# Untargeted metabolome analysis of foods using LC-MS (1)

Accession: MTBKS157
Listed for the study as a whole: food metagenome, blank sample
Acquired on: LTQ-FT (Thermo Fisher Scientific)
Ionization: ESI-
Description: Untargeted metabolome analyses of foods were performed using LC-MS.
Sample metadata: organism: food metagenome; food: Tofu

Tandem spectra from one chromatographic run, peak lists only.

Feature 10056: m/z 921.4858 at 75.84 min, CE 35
311.347: 98 | 581.143: 90 | 583.544: 237 | 695.533: 95 | 741.540: 999 |
761.664: 82 | 821.619: 751 | 849.778: 115 | 879.237: 200 | 885.056: 182

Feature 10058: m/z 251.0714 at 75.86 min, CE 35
108.929: 141 | 183.054: 140 | 194.232: 102 | 206.782: 906 | 208.186: 323 |
212.963: 163 | 214.949: 873 | 222.105: 812 | 223.118: 999 | 233.085: 535

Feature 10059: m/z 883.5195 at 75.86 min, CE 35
329.393: 999 | 391.329: 85 | 465.201: 301 | 553.375: 92 | 571.474: 248 |
627.358: 437

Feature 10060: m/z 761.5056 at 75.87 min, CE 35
433.328: 378 | 566.698: 752 | 574.767: 376 | 631.320: 496 | 693.882: 345 |
701.659: 336 | 704.856: 541 | 714.829: 999 | 725.334: 779 | 743.236: 439

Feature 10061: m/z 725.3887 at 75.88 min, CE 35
222.992: 164 | 241.015: 375 | 297.079: 200 | 391.350: 610 | 469.151: 129 |
487.503: 49 | 553.319: 999 | 571.316: 297 | 680.275: 71

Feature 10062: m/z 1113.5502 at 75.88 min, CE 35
342.803: 438 | 816.153: 742 | 857.997: 191 | 886.420: 523 | 953.689: 999 |
1076.358: 383 | 1096.329: 870

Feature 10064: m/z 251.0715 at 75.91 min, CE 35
96.893: 112 | 182.969: 108 | 184.824: 107 | 207.220: 999 | 209.218: 447 |
214.850: 503 | 215.922: 194 | 222.138: 325 | 223.162: 663 | 232.989: 354

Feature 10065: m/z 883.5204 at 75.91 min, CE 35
255.246: 42 | 329.378: 999 | 465.134: 223 | 553.385: 120 | 571.350: 109 |
627.467: 211 | 645.451: 51 | 721.532: 138

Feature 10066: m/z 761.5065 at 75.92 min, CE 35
321.134: 508 | 393.364: 387 | 401.265: 408 | 496.220: 679 | 538.929: 727 |
655.662: 810 | 675.463: 599 | 715.297: 999 | 724.116: 550 | 743.706: 924

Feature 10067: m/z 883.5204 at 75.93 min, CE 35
329.288: 999 | 330.259: 288 | 391.340: 78 | 465.274: 381 | 466.397: 113 |
553.462: 163 | 571.477: 115 | 627.370: 280 | 628.399: 116 | 722.430: 81

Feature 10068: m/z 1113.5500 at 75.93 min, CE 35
488.262: 787 | 833.870: 350 | 1053.898: 249 | 1068.292: 222 | 1076.601: 999 |
1086.489: 889 | 1096.902: 267 | 1098.439: 893 | 1099.396: 821

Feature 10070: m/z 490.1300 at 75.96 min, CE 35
454.280: 999

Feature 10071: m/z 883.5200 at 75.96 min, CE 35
329.382: 999 | 330.319: 307 | 391.242: 72 | 465.453: 356 | 466.369: 166 |
553.350: 270 | 571.463: 92 | 627.364: 620 | 721.534: 214 | 722.622: 99

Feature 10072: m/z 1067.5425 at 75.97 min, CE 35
539.164: 228 | 733.548: 240 | 879.508: 426 | 907.115: 257 | 921.600: 438 |
967.699: 608 | 985.726: 247 | 1038.630: 215 | 1049.607: 999 | 1050.751: 211

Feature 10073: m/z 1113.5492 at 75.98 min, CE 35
914.440: 999 | 928.628: 342 | 968.399: 171 | 1049.504: 184 | 1050.934: 343 |
1052.572: 660 | 1067.611: 497 | 1075.616: 147 | 1095.872: 611

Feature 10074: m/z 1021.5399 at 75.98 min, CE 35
439.499: 255 | 441.409: 272 | 635.537: 601 | 707.277: 185 | 725.580: 352 |
833.486: 228 | 857.603: 207 | 875.598: 214 | 921.631: 643 | 1003.493: 999

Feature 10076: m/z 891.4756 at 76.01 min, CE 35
551.619: 80 | 583.400: 347 | 679.385: 93 | 741.490: 829 | 759.381: 65 |
765.431: 70 | 791.523: 999 | 830.542: 121 | 831.607: 69 | 849.469: 89

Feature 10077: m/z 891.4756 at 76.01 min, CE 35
583.362: 342 | 584.493: 122 | 651.671: 95 | 680.681: 87 | 741.467: 999 |
742.536: 218 | 759.723: 116 | 791.491: 936 | 792.540: 557 | 831.097: 110

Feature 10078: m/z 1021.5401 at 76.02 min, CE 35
635.424: 516 | 687.359: 162 | 707.409: 386 | 725.531: 237 | 833.477: 318 |
875.553: 138 | 895.715: 133 | 921.574: 309 | 975.486: 102 | 1003.452: 999

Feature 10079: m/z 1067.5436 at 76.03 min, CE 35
457.324: 285 | 733.509: 389 | 741.725: 544 | 778.523: 430 | 879.697: 599 |
967.566: 605 | 1005.623: 251 | 1031.561: 371 | 1049.019: 851 | 1049.670: 999

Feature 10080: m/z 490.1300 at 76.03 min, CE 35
454.221: 999

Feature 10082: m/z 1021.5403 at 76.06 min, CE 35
439.437: 86 | 441.512: 193 | 565.627: 92 | 635.533: 350 | 687.448: 146 |
707.282: 276 | 725.525: 238 | 833.487: 249 | 921.581: 302 | 1003.509: 999

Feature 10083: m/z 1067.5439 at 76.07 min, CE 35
457.352: 115 | 651.639: 112 | 759.641: 290 | 865.690: 162 | 887.085: 101 |
905.786: 145 | 907.444: 92 | 967.465: 999 | 1025.593: 150 | 1049.601: 403

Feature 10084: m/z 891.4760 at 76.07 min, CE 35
563.322: 108 | 583.584: 295 | 679.501: 141 | 741.413: 999 | 759.607: 248 |
765.558: 94 | 791.485: 730 | 830.511: 270 | 831.497: 111 | 849.466: 160

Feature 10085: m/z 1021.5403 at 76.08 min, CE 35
441.483: 228 | 635.515: 313 | 636.520: 423 | 707.311: 233 | 726.525: 234 |
834.496: 280 | 921.474: 369 | 922.608: 308 | 1003.485: 802 | 1004.551: 999

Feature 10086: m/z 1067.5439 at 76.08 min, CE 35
437.663: 219 | 466.093: 419 | 668.536: 232 | 733.543: 337 | 741.701: 686 |
742.492: 540 | 880.534: 722 | 941.759: 395 | 967.670: 999 | 1049.286: 567

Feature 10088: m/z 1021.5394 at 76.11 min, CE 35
635.423: 459 | 636.489: 252 | 707.346: 394 | 725.520: 305 | 833.536: 420 |
834.464: 228 | 921.559: 354 | 922.486: 236 | 1003.479: 999 | 1004.498: 489

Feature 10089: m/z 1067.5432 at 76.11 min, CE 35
741.636: 891 | 760.474: 999 | 864.551: 490 | 879.940: 539 | 944.592: 517 |
979.552: 487 | 983.776: 608 | 1008.529: 457 | 1032.610: 412 | 1037.966: 658

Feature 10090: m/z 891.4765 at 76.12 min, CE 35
457.258: 62 | 583.369: 194 | 653.130: 111 | 697.242: 76 | 741.536: 999 |
759.423: 160 | 790.844: 179 | 791.556: 744 | 830.569: 210 | 831.468: 164

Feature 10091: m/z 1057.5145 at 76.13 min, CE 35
539.636: 204 | 723.035: 175 | 797.256: 327 | 855.693: 253 | 930.520: 252 |
967.209: 271 | 972.501: 155 | 983.805: 183 | 996.395: 193 | 1021.592: 999

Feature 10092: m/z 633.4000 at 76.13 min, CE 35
437.394: 204 | 457.415: 999 | 497.321: 123 | 499.430: 136 | 557.560: 81 |
573.490: 182 | 587.088: 86 | 596.542: 84 | 610.549: 150 | 615.465: 694

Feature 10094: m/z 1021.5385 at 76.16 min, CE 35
635.471: 686 | 636.499: 380 | 687.443: 362 | 707.294: 533 | 725.490: 374 |
833.513: 423 | 921.557: 513 | 922.539: 443 | 1003.505: 997 | 1004.469: 999

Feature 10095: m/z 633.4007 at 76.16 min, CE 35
423.268: 132 | 437.468: 422 | 455.386: 182 | 457.509: 999 | 479.348: 200 |
499.568: 220 | 527.391: 239 | 557.450: 268 | 598.401: 123 | 615.347: 829

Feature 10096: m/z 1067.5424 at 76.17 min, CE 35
395.290: 185 | 498.188: 262 | 652.629: 999 | 723.583: 279 | 879.479: 752 |
919.281: 350 | 940.328: 317 | 968.118: 441 | 968.752: 238 | 1049.306: 673

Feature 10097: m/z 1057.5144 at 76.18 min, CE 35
688.659: 223 | 861.494: 175 | 899.786: 312 | 907.192: 239 | 909.612: 173 |
927.898: 193 | 957.644: 162 | 995.556: 415 | 1013.427: 376 | 1021.494: 999

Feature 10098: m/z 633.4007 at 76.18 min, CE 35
425.461: 155 | 437.407: 262 | 438.380: 170 | 457.517: 999 | 458.511: 233 |
557.472: 119 | 574.252: 149 | 598.477: 158 | 615.539: 475 | 616.527: 592

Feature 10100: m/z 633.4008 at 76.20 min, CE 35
437.379: 498 | 455.432: 163 | 457.419: 999 | 479.536: 54 | 499.477: 78 |
527.657: 89 | 557.513: 96 | 573.368: 104 | 597.349: 58 | 615.423: 477

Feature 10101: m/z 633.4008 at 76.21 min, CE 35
425.673: 188 | 437.448: 672 | 438.464: 284 | 457.393: 999 | 458.413: 289 |
499.506: 149 | 557.429: 126 | 573.490: 169 | 615.439: 701 | 616.515: 199

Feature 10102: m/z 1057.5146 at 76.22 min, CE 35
512.953: 350 | 699.082: 303 | 712.500: 430 | 713.343: 198 | 726.701: 231 |
819.084: 308 | 941.735: 251 | 995.463: 290 | 1013.355: 999 | 1021.557: 283

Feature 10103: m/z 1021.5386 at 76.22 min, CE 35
635.385: 192 | 636.447: 365 | 637.482: 200 | 709.098: 156 | 835.499: 144 |
877.578: 200 | 922.639: 137 | 923.659: 381 | 1004.523: 303 | 1005.614: 999

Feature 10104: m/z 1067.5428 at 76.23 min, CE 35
583.670: 182 | 585.569: 337 | 743.670: 458 | 955.595: 233 | 970.304: 208 |
1006.635: 215 | 1007.840: 267 | 1023.385: 651 | 1033.736: 999 | 1051.663: 750

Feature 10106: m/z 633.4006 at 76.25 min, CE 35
437.435: 401 | 438.537: 193 | 457.414: 999 | 458.483: 486 | 497.515: 64 |
499.411: 179 | 557.544: 175 | 573.424: 176 | 615.458: 563 | 616.501: 315

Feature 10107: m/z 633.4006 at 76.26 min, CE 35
438.465: 969 | 456.469: 200 | 457.429: 511 | 458.507: 999 | 459.501: 368 |
499.594: 159 | 500.453: 225 | 599.445: 211 | 616.512: 655 | 617.354: 384

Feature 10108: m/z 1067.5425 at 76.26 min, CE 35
426.211: 578 | 733.811: 435 | 741.562: 572 | 845.444: 410 | 880.771: 999 |
970.417: 860 | 981.305: 391 | 985.823: 725 | 1023.516: 442 | 1051.288: 561

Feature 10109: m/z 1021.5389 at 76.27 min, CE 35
636.632: 286 | 637.590: 363 | 708.419: 569 | 709.443: 309 | 726.538: 275 |
727.595: 330 | 922.742: 345 | 923.762: 316 | 1004.435: 518 | 1005.599: 999

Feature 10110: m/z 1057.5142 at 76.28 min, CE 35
615.873: 192 | 709.290: 151 | 839.963: 280 | 928.354: 253 | 954.979: 254 |
996.893: 174 | 998.720: 245 | 1014.493: 257 | 1021.104: 999 | 1028.749: 479

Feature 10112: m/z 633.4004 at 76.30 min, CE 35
410.479: 156 | 437.451: 158 | 438.471: 670 | 439.514: 235 | 457.192: 350 |
458.355: 999 | 459.400: 369 | 500.583: 175 | 616.576: 691 | 617.476: 291

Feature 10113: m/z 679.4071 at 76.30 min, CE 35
315.251: 413 | 401.275: 409 | 422.385: 434 | 469.163: 468 | 482.127: 749 |
616.025: 455 | 633.566: 826 | 635.561: 489 | 641.247: 390 | 644.510: 999

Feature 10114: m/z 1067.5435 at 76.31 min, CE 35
525.321: 285 | 787.644: 303 | 880.703: 301 | 881.729: 857 | 923.641: 999 |
944.515: 293 | 949.770: 274 | 969.744: 747 | 970.857: 762 | 1051.470: 730

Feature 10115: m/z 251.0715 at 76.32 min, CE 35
160.796: 154 | 179.127: 130 | 195.236: 593 | 204.995: 387 | 207.111: 545 |
208.122: 523 | 214.922: 999 | 216.092: 178 | 223.280: 341 | 233.010: 480

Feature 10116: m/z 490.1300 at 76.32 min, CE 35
454.179: 999

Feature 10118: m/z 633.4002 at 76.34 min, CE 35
438.418: 619 | 457.457: 144 | 458.418: 999 | 459.472: 483 | 500.419: 146 |
555.593: 130 | 574.786: 138 | 599.352: 278 | 616.411: 670 | 617.425: 307

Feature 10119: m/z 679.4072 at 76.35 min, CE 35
305.349: 322 | 348.150: 986 | 422.274: 308 | 448.029: 389 | 545.278: 394 |
593.295: 477 | 633.085: 999 | 634.977: 251 | 644.418: 266 | 661.292: 782

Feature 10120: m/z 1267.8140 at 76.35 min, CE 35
633.651: 148 | 1105.876: 42 | 1106.814: 999

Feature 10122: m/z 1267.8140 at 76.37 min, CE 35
633.510: 999

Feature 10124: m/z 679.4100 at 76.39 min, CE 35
334.190: 261 | 429.118: 189 | 545.810: 210 | 595.547: 415 | 600.758: 280 |
607.287: 743 | 608.416: 374 | 635.459: 198 | 643.227: 401 | 661.024: 999

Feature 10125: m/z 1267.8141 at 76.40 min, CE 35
586.031: 70 | 633.516: 999 | 637.414: 43 | 957.802: 112 | 1006.038: 99 |
1106.522: 642 | 1107.180: 59 | 1222.425: 65 | 1224.121: 100

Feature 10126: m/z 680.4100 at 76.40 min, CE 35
319.255: 156 | 417.413: 264 | 419.315: 129 | 509.920: 201 | 620.199: 506 |
630.473: 999 | 634.308: 709 | 636.071: 495 | 644.026: 270 | 671.919: 149

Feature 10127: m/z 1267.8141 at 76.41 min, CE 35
633.436: 999

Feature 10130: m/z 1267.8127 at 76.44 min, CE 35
465.224: 59 | 633.471: 590 | 1087.992: 74 | 1105.916: 131 | 1107.016: 999

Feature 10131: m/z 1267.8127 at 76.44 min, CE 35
633.549: 999

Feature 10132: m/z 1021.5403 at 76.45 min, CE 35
635.469: 490 | 681.482: 204 | 687.574: 178 | 707.243: 106 | 725.539: 489 |
833.529: 497 | 875.682: 241 | 921.541: 308 | 1003.483: 999 | 1004.269: 100

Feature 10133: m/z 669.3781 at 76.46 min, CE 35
633.488: 999

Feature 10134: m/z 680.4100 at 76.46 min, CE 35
350.265: 254 | 460.365: 357 | 465.394: 284 | 583.114: 249 | 584.083: 614 |
593.288: 309 | 634.157: 638 | 636.181: 999 | 636.865: 224 | 644.557: 420

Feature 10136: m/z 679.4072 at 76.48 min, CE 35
305.985: 669 | 419.247: 643 | 552.452: 606 | 560.928: 999 | 600.292: 976 |
608.758: 544 | 634.336: 776 | 642.364: 726 | 645.140: 708 | 662.049: 951

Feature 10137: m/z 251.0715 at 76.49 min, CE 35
207.136: 565 | 208.119: 490 | 209.247: 188 | 212.950: 128 | 214.237: 73 |
214.968: 999 | 222.237: 59 | 223.230: 391 | 224.183: 65 | 233.173: 168

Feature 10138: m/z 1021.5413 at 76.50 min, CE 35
537.411: 294 | 635.537: 796 | 687.476: 221 | 707.401: 281 | 725.453: 596 |
833.526: 823 | 875.685: 269 | 895.657: 391 | 921.681: 689 | 1003.321: 999

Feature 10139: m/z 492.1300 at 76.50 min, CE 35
454.221: 417 | 455.225: 237 | 456.237: 999

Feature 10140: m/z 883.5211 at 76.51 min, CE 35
329.258: 999 | 391.286: 136 | 465.381: 294 | 553.451: 96 | 555.001: 44 |
571.443: 127 | 627.370: 355 | 721.633: 71 | 783.529: 63 | 865.538: 48

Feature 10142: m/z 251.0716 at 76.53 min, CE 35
160.797: 172 | 195.124: 122 | 207.067: 999 | 208.159: 278 | 209.155: 406 |
214.997: 989 | 222.279: 179 | 223.169: 530 | 224.173: 108 | 233.158: 425

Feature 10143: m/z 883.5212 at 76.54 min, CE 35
297.147: 65 | 327.359: 55 | 329.347: 999 | 465.311: 372 | 553.354: 187 |
570.825: 51 | 571.437: 156 | 627.468: 410 | 721.589: 135

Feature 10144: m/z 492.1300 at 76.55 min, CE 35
454.225: 512 | 455.347: 210 | 456.215: 999

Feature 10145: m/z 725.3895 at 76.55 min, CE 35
223.028: 165 | 241.100: 293 | 255.320: 416 | 297.151: 119 | 307.196: 123 |
315.221: 56 | 391.277: 541 | 469.240: 238 | 553.436: 999 | 571.368: 387

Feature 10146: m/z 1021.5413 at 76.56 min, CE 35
635.543: 330 | 687.508: 238 | 707.212: 319 | 725.508: 426 | 833.365: 999 |
875.586: 147 | 895.567: 160 | 921.518: 370 | 985.944: 147 | 1003.510: 780

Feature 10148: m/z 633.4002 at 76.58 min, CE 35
407.493: 111 | 437.301: 502 | 455.491: 63 | 457.548: 999 | 497.543: 113 |
511.233: 99 | 525.708: 76 | 557.430: 109 | 573.469: 77 | 615.498: 599

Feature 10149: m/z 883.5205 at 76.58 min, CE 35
329.262: 999 | 391.169: 95 | 465.310: 449 | 553.518: 147 | 571.571: 96 |
627.456: 258 | 645.474: 57 | 721.459: 49 | 722.062: 55 | 865.402: 53

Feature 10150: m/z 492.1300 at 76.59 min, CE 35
454.219: 487 | 455.354: 284 | 456.223: 999

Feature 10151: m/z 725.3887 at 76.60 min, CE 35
223.084: 173 | 241.035: 288 | 297.118: 144 | 391.271: 452 | 429.403: 43 |
469.232: 361 | 553.393: 999 | 571.423: 273 | 678.591: 59 | 688.412: 50

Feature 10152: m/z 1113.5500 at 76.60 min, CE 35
496.967: 539 | 704.894: 999 | 818.464: 372 | 865.449: 407 | 993.360: 159 |
1016.880: 301 | 1038.893: 331 | 1039.537: 239 | 1052.050: 181 | 1069.429: 356

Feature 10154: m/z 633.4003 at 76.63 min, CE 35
437.414: 650 | 455.270: 156 | 457.402: 999 | 495.443: 51 | 499.609: 140 |
527.414: 127 | 553.574: 116 | 557.517: 134 | 573.235: 99 | 615.489: 590

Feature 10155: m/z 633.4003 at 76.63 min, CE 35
425.420: 109 | 437.433: 432 | 438.326: 217 | 457.432: 999 | 458.422: 435 |
499.552: 101 | 527.465: 113 | 573.348: 134 | 615.472: 652 | 616.472: 360

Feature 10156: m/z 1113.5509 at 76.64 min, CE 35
434.993: 446 | 800.526: 677 | 932.055: 999 | 932.903: 301 | 955.785: 353 |
1039.756: 262 | 1076.980: 120 | 1095.412: 296

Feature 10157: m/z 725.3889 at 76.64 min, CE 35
222.949: 137 | 241.050: 339 | 255.293: 603 | 297.200: 121 | 307.160: 61 |
391.284: 559 | 469.336: 262 | 553.412: 999 | 562.527: 71 | 571.336: 210

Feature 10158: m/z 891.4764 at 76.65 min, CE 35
535.581: 144 | 583.407: 316 | 697.262: 153 | 741.485: 999 | 790.921: 326 |
791.708: 632 | 830.511: 679 | 831.500: 507 | 849.333: 187 | 853.616: 154

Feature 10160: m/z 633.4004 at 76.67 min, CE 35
409.381: 99 | 437.494: 902 | 455.493: 117 | 457.463: 999 | 493.327: 98 |
497.440: 105 | 499.414: 108 | 557.425: 134 | 573.502: 148 | 615.478: 675

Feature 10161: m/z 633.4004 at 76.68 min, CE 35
437.351: 459 | 438.474: 146 | 457.467: 999 | 458.440: 398 | 499.561: 107 |
557.567: 126 | 573.470: 105 | 598.377: 121 | 615.484: 530 | 616.470: 204

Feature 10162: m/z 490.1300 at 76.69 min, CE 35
454.212: 999

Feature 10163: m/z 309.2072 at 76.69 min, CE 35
197.101: 632 | 199.085: 44 | 211.123: 44 | 227.121: 125 | 263.167: 190 |
265.271: 160 | 273.245: 96 | 291.220: 999

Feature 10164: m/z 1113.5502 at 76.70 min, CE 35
450.080: 313 | 941.539: 880 | 956.722: 763 | 1066.970: 258 | 1075.502: 999

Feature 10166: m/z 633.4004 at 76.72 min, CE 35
437.402: 336 | 438.455: 374 | 457.477: 999 | 458.431: 303 | 557.476: 186 |
558.507: 137 | 573.444: 99 | 598.532: 207 | 615.544: 359 | 616.419: 328

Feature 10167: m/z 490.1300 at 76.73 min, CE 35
454.184: 999

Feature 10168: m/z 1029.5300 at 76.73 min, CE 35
836.842: 159 | 856.992: 547 | 913.378: 344 | 982.885: 286 | 998.138: 999 |
1009.185: 211 | 1012.441: 534

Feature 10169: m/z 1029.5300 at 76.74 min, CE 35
771.514: 482 | 786.619: 180 | 809.127: 200 | 954.504: 882 | 983.929: 353 |
992.842: 999 | 1000.375: 817 | 1007.223: 241 | 1009.241: 930

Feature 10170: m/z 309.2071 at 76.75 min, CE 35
197.075: 671 | 199.119: 60 | 227.073: 90 | 263.231: 237 | 265.178: 123 |
273.173: 79 | 291.204: 999

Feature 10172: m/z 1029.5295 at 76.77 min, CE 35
385.953: 139 | 672.281: 999 | 807.025: 290 | 911.190: 178 | 955.497: 348 |
982.935: 159 | 983.945: 356 | 985.405: 214 | 998.984: 205 | 1011.476: 418

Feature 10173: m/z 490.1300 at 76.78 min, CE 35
454.222: 999

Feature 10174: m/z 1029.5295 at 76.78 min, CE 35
337.071: 160 | 952.840: 999 | 961.484: 332 | 967.899: 273 | 994.589: 727 |
1011.348: 412 | 1012.231: 188 | 1012.946: 235 | 1014.758: 242 | 1025.001: 348

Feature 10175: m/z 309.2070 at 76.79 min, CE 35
197.168: 588 | 199.183: 54 | 227.058: 102 | 263.273: 177 | 265.209: 184 |
273.235: 80 | 291.339: 999

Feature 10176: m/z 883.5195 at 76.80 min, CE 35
329.269: 999 | 330.255: 193 | 465.353: 287 | 553.422: 164 | 571.348: 124 |
627.434: 463 | 628.454: 133 | 721.539: 102 | 722.540: 112 | 756.311: 58

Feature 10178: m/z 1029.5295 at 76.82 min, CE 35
485.484: 313 | 851.766: 711 | 880.871: 335 | 969.733: 999 | 982.400: 842 |
985.647: 655 | 993.346: 604 | 1010.531: 463

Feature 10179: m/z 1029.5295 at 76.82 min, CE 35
749.370: 318 | 912.224: 245 | 917.292: 252 | 925.477: 373 | 956.613: 515 |
967.926: 296 | 993.954: 999 | 1002.666: 323 | 1008.880: 601 | 1012.618: 627

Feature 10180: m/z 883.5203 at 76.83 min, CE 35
329.306: 999 | 330.311: 257 | 465.282: 259 | 466.306: 153 | 553.416: 138 |
554.426: 75 | 571.404: 131 | 627.289: 380 | 628.211: 180 | 721.433: 157

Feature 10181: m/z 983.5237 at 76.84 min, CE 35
479.261: 135 | 499.605: 249 | 567.448: 531 | 657.481: 701 | 675.282: 229 |
775.490: 613 | 894.775: 222 | 921.551: 477 | 923.156: 222 | 965.479: 999

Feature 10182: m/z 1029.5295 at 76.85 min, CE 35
503.245: 298 | 650.513: 99 | 680.314: 464 | 884.839: 150 | 929.032: 369 |
973.295: 274 | 995.300: 999 | 1012.123: 591 | 1013.379: 541 | 1018.014: 216

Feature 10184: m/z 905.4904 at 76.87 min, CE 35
439.506: 204 | 467.384: 140 | 535.484: 101 | 565.667: 316 | 635.449: 999 |
663.480: 134 | 725.481: 578 | 743.498: 177 | 805.660: 928 | 844.306: 142

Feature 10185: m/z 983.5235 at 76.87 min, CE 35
479.384: 141 | 567.572: 453 | 639.332: 135 | 657.412: 149 | 775.565: 302 |
785.225: 92 | 837.498: 216 | 921.450: 391 | 939.579: 88 | 965.475: 999

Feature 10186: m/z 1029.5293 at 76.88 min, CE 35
633.593: 531 | 828.746: 692 | 875.370: 999 | 944.112: 662 | 984.499: 558 |
1012.044: 423 | 1013.262: 632

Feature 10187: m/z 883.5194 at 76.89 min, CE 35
329.324: 999 | 330.402: 134 | 391.336: 84 | 465.276: 444 | 466.445: 97 |
553.477: 77 | 571.403: 113 | 627.328: 438 | 628.420: 88 | 721.447: 85

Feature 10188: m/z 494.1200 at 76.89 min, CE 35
455.206: 197 | 456.221: 999 | 457.167: 445 | 458.178: 781

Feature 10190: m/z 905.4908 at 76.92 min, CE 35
441.538: 146 | 565.524: 200 | 635.600: 999 | 663.490: 107 | 707.368: 130 |
725.520: 920 | 743.152: 75 | 779.495: 93 | 805.465: 677 | 886.922: 70

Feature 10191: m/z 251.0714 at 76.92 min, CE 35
160.902: 198 | 191.106: 168 | 207.122: 999 | 208.031: 267 | 209.196: 280 |
214.956: 665 | 222.087: 188 | 223.180: 468 | 224.220: 148 | 233.031: 199

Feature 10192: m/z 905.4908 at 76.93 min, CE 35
635.426: 999 | 636.554: 584 | 707.222: 244 | 725.458: 818 | 726.538: 471 |
779.850: 181 | 805.611: 719 | 806.653: 631 | 846.500: 505 | 887.605: 317

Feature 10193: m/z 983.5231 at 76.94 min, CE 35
567.552: 424 | 639.631: 500 | 657.472: 926 | 775.519: 764 | 793.105: 258 |
819.239: 221 | 837.634: 315 | 921.579: 767 | 959.796: 372 | 965.536: 999

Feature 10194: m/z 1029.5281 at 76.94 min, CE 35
649.433: 60 | 678.471: 197 | 747.725: 183 | 911.461: 124 | 928.190: 113 |
985.507: 60 | 995.643: 999 | 1006.321: 95 | 1010.843: 54 | 1012.084: 119

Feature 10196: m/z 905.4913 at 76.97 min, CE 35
439.498: 113 | 537.553: 160 | 565.524: 271 | 567.529: 134 | 635.555: 999 |
663.535: 145 | 681.607: 105 | 707.323: 240 | 725.406: 521 | 805.543: 630

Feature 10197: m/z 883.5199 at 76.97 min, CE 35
329.288: 999 | 391.309: 48 | 409.416: 44 | 465.213: 319 | 553.372: 137 |
571.349: 91 | 627.327: 223 | 645.300: 46 | 721.504: 65

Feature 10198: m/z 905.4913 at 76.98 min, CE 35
537.656: 292 | 565.546: 340 | 635.525: 999 | 636.495: 494 | 707.392: 265 |
725.548: 758 | 726.572: 535 | 805.512: 586 | 806.575: 430 | 846.310: 291

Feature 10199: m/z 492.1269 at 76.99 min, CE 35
454.236: 451 | 455.232: 177 | 456.220: 999
